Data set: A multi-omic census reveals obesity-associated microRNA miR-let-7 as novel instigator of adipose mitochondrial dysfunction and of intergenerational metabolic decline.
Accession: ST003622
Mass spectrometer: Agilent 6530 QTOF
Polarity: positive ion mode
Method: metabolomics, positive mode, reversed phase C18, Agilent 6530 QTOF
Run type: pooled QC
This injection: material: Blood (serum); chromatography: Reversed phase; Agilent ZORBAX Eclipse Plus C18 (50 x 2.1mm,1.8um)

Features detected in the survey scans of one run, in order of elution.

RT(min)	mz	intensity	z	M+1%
3.17	64.0817	3.9e2	-	-
3.17	89.0083	8.2e2	-	-
3.17	265.0196	6.0e2	-	-
3.17	100.9577	3.2e2	-	-
3.18	90.9754	4.8e2	-	-
3.18	152.9486	4.1e2	-	-
3.18	67.9343	3.5e2	-	-
3.18	271.9150	3.3e2	-	-
3.18	185.0332	7.3e2	-	-
3.18	256.0128	6.5e2	-	-
3.18	119.0849	5.3e2	-	-
3.18	111.0103	5.1e2	-	-
3.18	166.9609	3.6e2	-	-
3.19	144.0351	1.7e3	-	-
3.19	173.0752	1.1e3	-	-
3.19	191.0807	4.8e2	-	-
3.19	160.9647	4.5e2	-	-
3.19	420.3214	3.6e2	-	-
3.19	103.0388	1.3e3	-	-
3.19	102.1270	9.6e2	-	-
3.19	144.9879	5.3e2	-	-
3.19	103.9538	3.3e2	-	-
3.20	944.9937	1.2e3	-	-
3.20	236.9408	1.1e3	-	-
3.20	182.0824	5.5e2	-	-
3.20	145.9531	4.4e2	-	-
3.21	176.1276	1.8e3	-	-
3.21	716.1201	1.5e3	-	-
3.21	186.0745	1.0e3	-	-
3.21	208.9429	9.5e2	-	-
3.21	115.0687	6.1e2	-	-
3.21	178.9907	6.0e2	-	-
3.21	836.1616	5.8e2	-	-
3.21	122.1725	5.5e2	-	-
3.21	748.0369	4.9e2	-	-
3.21	55.9347	4.6e2	-	-
3.21	179.1252	4.1e2	-	-
3.21	61.0363	1.3e3	-	-
3.21	234.0283	1.2e3	-	-
3.21	133.9265	6.8e2	-	-
